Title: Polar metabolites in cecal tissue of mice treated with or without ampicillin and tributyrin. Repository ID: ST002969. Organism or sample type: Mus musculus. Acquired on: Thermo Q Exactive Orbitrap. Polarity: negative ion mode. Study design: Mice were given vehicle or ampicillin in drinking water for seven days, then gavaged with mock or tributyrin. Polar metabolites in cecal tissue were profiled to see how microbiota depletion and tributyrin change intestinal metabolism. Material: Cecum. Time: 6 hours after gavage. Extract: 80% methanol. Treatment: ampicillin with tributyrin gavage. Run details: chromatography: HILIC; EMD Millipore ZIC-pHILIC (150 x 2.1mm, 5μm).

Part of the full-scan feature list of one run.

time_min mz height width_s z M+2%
14.71 563.184 6.2e4 18 - -
14.71 519.157 6.1e4 18 1 -
14.71 496.146 5.4e4 15 - -
14.74 72.009 1.3e5 18 - -
14.75 619.191 1.8e5 13 1 7
14.75 630.202 1.7e5 15 1 -
14.75 508.155 1.6e5 15 1 -
14.75 699.221 6.4e4 17 1 -
14.75 583.094 6.1e4 15 1 -
14.75 597.056 4.8e4 17 1 -
14.75 618.194 4.7e4 13 - -
14.77 293.099 2.6e5 19 1 -
14.77 173.046 1.9e5 17 - -
14.77 382.550 1.6e5 17 - -
14.77 108.043 1.3e5 20 - -
14.77 303.062 8.2e4 17 1 -
14.78 718.219 2.8e5 17 1 9
14.78 640.163 9.9e4 11 1 7
14.78 688.173 8.2e4 13 1 13
14.78 538.084 6.2e4 15 - -
14.78 482.047 4.2e4 23 - -
14.78 609.121 3.9e4 15 1 -
14.80 371.083 4.0e5 23 1 -
14.80 378.073 3.3e5 21 - -
14.80 121.030 1.8e5 92 - -
14.80 73.000 1.6e5 15 - -
14.80 123.902 1.5e5 202 - -
14.80 387.115 1.2e5 22 - -
14.80 125.900 6.6e4 20 - -
14.80 266.089 4.1e4 24 - -
14.81 850.226 2.1e5 13 1 10
14.81 483.043 8.1e4 24 1 9
14.81 593.118 7.5e4 25 1 -
14.81 762.210 7.4e4 13 1 8
14.81 838.135 7.1e4 11 1 -
14.83 59.014 2.4e5 15 - -
14.83 189.004 1.3e5 21 - -
14.83 390.081 7.7e4 11 - -
14.83 138.023 6.9e4 17 - -
14.83 365.036 5.8e4 17 - -
14.84 441.142 5.0e4 15 1 -
14.84 632.205 4.1e4 21 - -
14.84 544.070 4.0e4 9 - -
14.86 106.041 4.1e5 9 - -
14.86 367.052 2.0e5 21 1 -
14.86 385.063 1.1e5 19 - -
14.86 374.041 7.1e4 15 - -
14.86 241.012 6.3e4 15 - -
14.86 174.948 4.0e4 13 - -
14.87 521.133 1.6e5 13 1 3
14.87 679.194 8.6e4 13 1 6
14.89 219.015 4.1e5 21 - -
14.89 142.999 4.1e5 19 - -
14.89 201.021 3.8e5 15 - -
14.89 358.046 3.7e5 13 - -
14.89 112.988 3.3e5 17 - -
14.89 190.036 2.4e5 19 1 -
14.89 351.057 2.3e5 13 1 -
14.89 375.038 2.0e5 17 1 10
14.89 72.999 1.6e5 6 - -
14.89 102.020 1.6e5 19 - -
14.89 342.088 7.4e4 23 - -
14.89 203.067 6.4e4 36 - -
14.89 393.048 5.1e4 19 - -
14.89 92.026 4.7e4 21 - -
14.89 236.041 4.5e4 19 - -
14.89 391.033 3.9e4 11 - -
14.90 675.123 8.0e4 9 1 -
14.90 443.105 4.1e4 25 1 32
14.90 529.119 4.0e4 11 1 -
14.93 71.014 3.6e5 24 - -
14.93 389.073 1.7e5 17 - -
14.93 200.025 1.1e5 17 - -
14.93 127.004 5.0e4 10 - -
14.93 112.017 4.8e4 26 - -
14.93 88.012 4.2e4 28 - -
14.93 573.091 2.1e5 13 1 7
14.93 572.095 5.6e4 13 - -
14.93 504.092 4.8e4 11 1 -
14.93 463.017 4.6e4 11 1 12
14.93 565.106 4.3e4 15 1 -
14.96 278.998 1.4e5 15 - -
14.96 202.072 5.0e4 17 - -
14.96 114.936 4.7e4 49 - -
14.96 220.018 4.6e4 15 - -
14.96 377.053 4.4e4 17 - -
14.96 431.091 4.3e4 17 - -
14.96 490.095 1.0e5 11 1 -
14.96 481.101 6.1e4 17 1 11
14.99 288.065 8.5e4 27 - -
14.99 328.058 8.2e4 15 - -
14.99 307.115 4.2e4 17 - -
14.99 217.083 4.2e4 13 - -
15.00 635.144 3.3e5 11 1 9
15.00 651.117 1.4e5 11 1 -
15.02 193.035 3.7e5 27 - -
15.02 239.077 1.9e5 19 - -
15.02 107.036 1.2e5 17 - -
15.02 272.089 1.1e5 17 - -
15.02 274.104 1.0e5 13 - -
15.02 105.019 5.1e4 6 - -
15.03 810.247 1.6e5 19 1 -
15.03 510.121 5.2e4 17 - -
15.06 796.227 1.5e5 11 1 13
15.06 832.229 4.5e4 21 - -
15.09 398.099 1.3e5 13 - -
15.09 103.004 1.0e5 30 - -
15.09 191.056 8.2e4 36 - -
15.09 324.094 6.7e4 19 - -
15.09 443.122 1.1e5 13 1 -
15.12 400.098 5.9e4 15 - -
15.12 122.985 5.0e4 15 - -
15.12 489.143 7.7e4 15 1 -
15.15 59.014 1.3e5 6 - -
15.15 159.030 5.9e4 25 - -
15.16 593.145 3.8e5 15 1 9
15.16 441.106 3.6e5 15 1 -
15.16 601.131 1.0e5 17 1 8
15.16 440.109 8.6e4 15 - -
15.16 470.119 6.1e4 11 - -
15.16 776.211 5.3e4 13 1 13
15.16 498.104 4.5e4 21 1 -
15.18 259.057 7.1e4 17 - -
15.19 471.116 2.6e5 11 1 -
15.19 544.157 1.5e5 13 - -
15.19 444.138 4.1e4 19 1 -
15.21 337.078 8.4e4 15 - -
15.21 143.035 5.2e4 130 - -
15.21 112.017 4.5e4 19 - -
15.21 156.067 4.4e4 50 - -
15.21 103.059 4.2e4 8 - -
15.22 512.143 1.7e5 10 1 -
15.22 465.105 1.4e5 11 - -
15.22 469.126 8.1e4 15 1 -
15.22 530.137 4.8e4 11 1 -
15.22 454.086 4.6e4 21 - -
15.24 341.109 4.1e5 19 1 -
15.24 166.018 3.8e5 13 - -
15.24 218.067 2.5e5 15 - -
15.24 275.089 1.3e5 15 - -
15.24 329.112 6.7e4 13 - -
15.24 219.051 5.4e4 19 - -
15.24 125.900 5.4e4 17 - -
15.24 146.082 5.4e4 393 - -
15.24 253.050 5.2e4 11 - -
15.24 276.018 4.6e4 11 - -
15.24 374.049 4.4e4 8 - -
15.25 525.123 1.7e5 13 1 8
15.25 612.160 7.1e4 13 - -
15.25 473.133 6.0e4 13 1 -
15.25 511.147 5.7e4 11 - -
15.25 559.132 4.1e4 22 1 -
15.25 671.230 4.0e4 15 1 -
15.28 202.036 2.7e5 13 - -
15.28 112.023 2.7e5 23 - -
15.28 73.000 2.3e5 9 - -
15.28 236.023 1.5e5 11 - -
15.28 225.008 1.1e5 23 - -
15.28 334.126 7.5e4 11 - -
15.28 139.004 7.1e4 15 - -
15.28 79.957 4.9e4 15 - -
15.28 67.019 4.8e4 13 - -
15.28 508.112 1.5e5 13 1 -
15.28 604.174 1.3e5 15 - -
15.28 462.070 1.1e5 15 1 -
15.28 587.164 9.9e4 17 1 -
15.28 541.122 9.5e4 17 - -
15.28 453.102 8.5e4 15 1 56
15.28 554.155 8.0e4 13 - -
15.28 496.148 7.9e4 13 1 24
15.28 533.108 4.9e4 11 1 -
15.28 463.139 4.5e4 9 1 -
15.28 569.220 4.0e4 15 1 -
15.31 96.046 3.8e5 13 1 -
15.31 231.062 3.0e5 13 - -
15.31 304.115 2.8e5 15 1 -
15.31 147.043 2.4e5 15 - -
15.31 145.051 1.4e5 15 - -
15.31 142.015 1.2e5 13 - -
15.31 105.019 1.0e5 11 - -
15.31 214.033 6.2e4 19 - -
15.31 232.083 5.3e4 17 - -
15.31 99.020 4.9e4 293 - -
15.31 168.028 4.6e4 19 - -
15.31 258.039 4.5e4 9 - -
15.31 338.073 4.1e4 19 - -
15.31 137.024 3.9e4 53 - -
15.31 509.040 1.7e5 15 1 4
15.31 466.124 4.1e4 13 - -
15.34 73.001 1.8e5 7 - -
15.34 59.014 1.7e5 15 - -
15.34 83.014 1.3e5 79 - -
15.34 146.103 1.1e5 13 - -
15.34 247.094 9.6e4 13 - -
15.34 331.055 9.3e4 13 - -
15.34 144.067 6.6e4 31 - -
15.34 196.000 6.3e4 22 - -
15.34 194.997 6.1e4 11 - -
15.34 100.041 5.3e4 17 - -
15.34 144.007 5.2e4 19 - -
15.34 243.018 4.6e4 19 - -
15.34 293.176 4.3e4 157 - -
15.35 450.107 5.7e4 13 1 -
15.35 510.145 3.9e4 15 - -
15.37 315.081 2.5e5 15 1 -
15.37 383.100 1.5e5 17 - -
15.37 145.988 1.1e5 7 - -
15.37 170.046 7.5e4 19 - -
15.37 185.057 6.6e4 11 - -
15.37 116.072 5.4e4 83 - -
15.37 170.997 5.1e4 30 - -
15.37 203.067 5.0e4 15 - -
15.37 395.100 4.3e4 11 - -
15.40 359.062 3.8e5 20 1 -
15.40 57.034 2.7e5 51 - -
15.40 367.105 1.3e5 11 - -
15.40 303.018 8.6e4 13 - -
15.40 397.079 7.6e4 17 - -
15.40 241.047 6.9e4 17 - -
15.40 283.030 6.7e4 11 - -
15.40 260.089 5.1e4 13 - -
15.40 149.995 4.8e4 54 - -
15.40 110.025 4.5e4 163 - -
15.40 99.045 4.3e4 17 - -
15.40 366.109 4.2e4 9 - -
15.41 547.112 2.1e5 15 1 -
15.41 833.282 9.9e4 13 1 16
15.41 463.036 7.8e4 26 - -
15.41 546.115 5.8e4 15 - -
15.41 555.156 4.4e4 13 1 40
15.43 204.051 2.1e5 15 - -
15.43 245.034 9.4e4 15 - -
15.43 355.067 9.0e4 24 - -
15.43 185.007 7.3e4 22 - -
15.43 213.017 5.8e4 15 - -
15.43 205.072 4.9e4 17 - -
15.43 96.009 4.7e4 106 - -
15.43 321.073 4.6e4 15 - -
15.43 425.111 4.6e4 13 - -
15.43 127.999 4.4e4 49 - -
15.43 146.104 4.3e4 9 - -
15.44 672.198 3.0e5 11 1 6
15.44 790.230 1.8e5 26 1 12
15.44 468.130 1.5e5 16 1 -
15.44 615.155 1.2e5 17 1 -
15.44 688.172 1.1e5 11 1 8
15.44 624.146 7.0e4 17 1 -
15.44 543.117 5.5e4 13 1 -
15.44 515.143 5.1e4 24 - -
15.44 841.232 4.2e4 9 1 -
15.44 706.212 3.9e4 18 - -
15.47 525.035 3.3e5 20 1 -
15.47 691.212 3.1e5 13 1 -
15.47 707.207 1.3e5 16 1 -
15.47 703.176 1.0e5 24 - -
15.47 690.215 8.8e4 13 - -
15.47 732.235 4.8e4 13 1 -
15.47 747.232 4.7e4 11 - -
15.49 160.062 4.0e5 16 1 -
15.49 71.014 2.6e5 32 - -
15.49 308.099 1.7e5 28 - -
15.49 59.014 1.6e5 7 - -
15.49 105.019 1.0e5 11 - -
15.49 215.033 6.3e4 9 - -
15.49 205.052 6.2e4 17 - -
15.50 664.231 1.2e5 11 1 12
15.50 810.247 1.2e5 16 - -
15.50 771.242 1.1e5 13 1 -
15.50 832.229 6.9e4 18 - -
15.52 106.041 4.0e5 13 - -
15.52 107.036 1.4e5 13 - -
15.52 189.041 6.5e4 22 - -
15.52 68.014 6.4e4 13 - -
15.52 235.004 4.9e4 89 - -
15.52 132.057 4.5e4 13 - -
15.52 181.014 4.3e4 18 - -
15.53 699.221 1.6e5 14 1 9
15.53 539.139 1.6e5 16 1 31
15.53 617.156 1.4e5 18 1 -
15.53 633.129 6.5e4 18 1 11
15.53 812.271 6.5e4 14 1 16
15.53 721.186 5.8e4 22 1 -
15.53 566.158 5.1e4 16 1 -
15.53 474.147 5.1e4 16 1 -
15.53 446.098 4.6e4 16 - -
15.53 571.151 4.4e4 18 1 -
15.55 200.056 1.6e5 18 - -
15.56 529.158 3.7e5 22 1 7
15.56 601.141 1.3e5 18 - -
15.56 749.218 1.2e5 16 1 -
15.56 528.162 1.0e5 22 - -
15.56 768.240 9.4e4 16 1 -
15.56 459.174 5.9e4 15 1 -
15.56 526.172 5.4e4 16 1 -
15.56 819.267 4.1e4 15 - -
15.56 557.081 3.9e4 22 1 -
15.58 115.004 3.8e5 18 - -
15.58 317.055 1.7e5 16 - -
15.58 73.000 1.4e5 22 - -
15.58 327.093 9.6e4 18 - -
15.58 264.073 8.6e4 16 - -
15.58 243.099 4.0e4 16 - -
15.59 658.182 2.0e5 15 1 9
15.59 641.210 1.9e5 13 1 7
15.59 607.136 9.3e4 20 - -
15.59 774.190 9.0e4 16 1 20
15.59 674.156 8.1e4 15 - -
15.59 831.263 7.6e4 13 1 10
15.59 821.227 6.8e4 15 1 -
15.61 130.051 2.6e5 30 - -
15.61 118.051 1.5e5 87 - -
15.61 133.027 6.6e4 18 - -
15.61 193.050 6.6e4 20 - -
15.62 777.177 1.3e5 15 1 14
15.62 592.156 8.3e4 20 1 -
15.62 804.219 7.6e4 15 1 -
15.62 605.194 6.7e4 16 1 -
15.62 573.148 4.5e4 15 - -
15.62 807.190 4.3e4 13 1 -
15.62 813.202 4.0e4 11 1 -
15.62 829.176 3.9e4 13 - -
15.64 226.036 1.4e5 15 - -
15.64 290.099 7.5e4 15 - -
15.64 382.102 5.0e4 31 - -
15.65 533.106 3.5e5 15 1 4
15.65 517.178 2.3e5 18 1 5
15.65 678.211 2.3e5 13 1 9
15.65 487.100 1.8e5 15 1 3
15.65 777.209 1.4e5 11 1 9
15.65 620.138 6.7e4 11 1 -
15.65 791.221 4.2e4 11 - -
15.67 114.020 2.3e5 18 - -
15.67 217.036 1.2e5 17 - -
15.67 287.050 1.1e5 15 - -
15.68 709.205 6.4e4 17 1 -
15.68 861.274 3.9e4 15 1 -
15.70 112.023 2.4e5 24 - -
15.70 59.014 1.5e5 9 - -
15.70 273.038 1.5e5 15 - -
15.70 300.049 1.0e5 30 - -
15.70 112.017 5.1e4 87 - -
15.70 158.082 3.9e4 213 - -
15.71 798.252 5.0e4 15 1 23
15.74 177.040 1.3e5 25 - -
15.74 228.071 9.9e4 716 - -
15.74 452.135 8.7e4 17 1 -
15.74 455.152 6.9e4 19 1 -
15.77 124.007 1.4e5 23 - -
15.77 304.044 1.1e5 11 - -
15.77 346.055 5.6e4 13 - -
15.77 455.085 1.6e5 30 1 -
15.77 689.192 8.9e4 13 1 8
15.80 274.104 1.0e5 15 1 -
15.80 186.041 5.5e4 19 - -
15.80 409.043 4.6e4 10 - -
15.81 478.091 7.2e4 15 1 7
15.81 446.119 5.1e4 12 1 -
15.81 472.063 4.6e4 13 1 -
15.81 453.070 3.9e4 55 - -
15.83 142.051 1.0e5 39 - -
15.83 197.003 6.9e4 15 - -
15.83 270.932 4.7e4 14 - -
15.83 383.047 3.9e4 15 - -
15.84 663.049 1.2e5 15 1 7
15.84 837.229 8.3e4 13 1 12
15.86 111.009 4.0e5 108 - -
15.86 363.034 3.8e5 15 1 4
15.86 381.044 2.0e5 15 - -
15.86 238.994 8.7e4 15 - -
15.86 247.039 7.8e4 17 - -
15.86 211.025 6.6e4 16 - -
15.86 401.025 4.0e4 12 - -
15.90 229.012 2.6e5 16 - -
15.90 203.067 5.5e4 15 - -
15.90 470.038 4.1e4 14 - -
15.93 159.030 2.5e5 17 1 -
15.93 122.036 4.9e4 10 - -
15.93 598.037 8.9e4 12 1 -
15.93 620.019 6.0e4 10 1 -
15.93 553.048 5.2e4 12 1 -
15.96 316.034 2.4e5 17 1 -
15.96 291.083 7.3e4 12 - -
15.96 156.030 5.7e4 16 - -
15.96 80.975 5.3e4 67 - -
15.96 202.036 4.4e4 17 - -
15.96 108.020 3.9e4 12 - -
15.97 529.118 3.4e5 15 1 6
15.97 515.056 2.2e5 14 1 4
15.97 647.066 2.1e5 12 1 5
15.97 750.059 1.6e5 10 1 -
15.97 448.005 1.5e5 14 1 -
15.97 533.067 1.1e5 14 - -
15.97 622.061 8.0e4 12 1 -
15.97 463.978 7.4e4 12 1 -
15.99 122.025 2.1e5 90 - -
15.99 258.039 1.7e5 13 - -
15.99 427.026 1.1e5 17 1 -
15.99 249.007 3.9e4 19 - -
16.00 853.053 1.7e5 12 1 -
16.00 504.000 5.9e4 15 - -
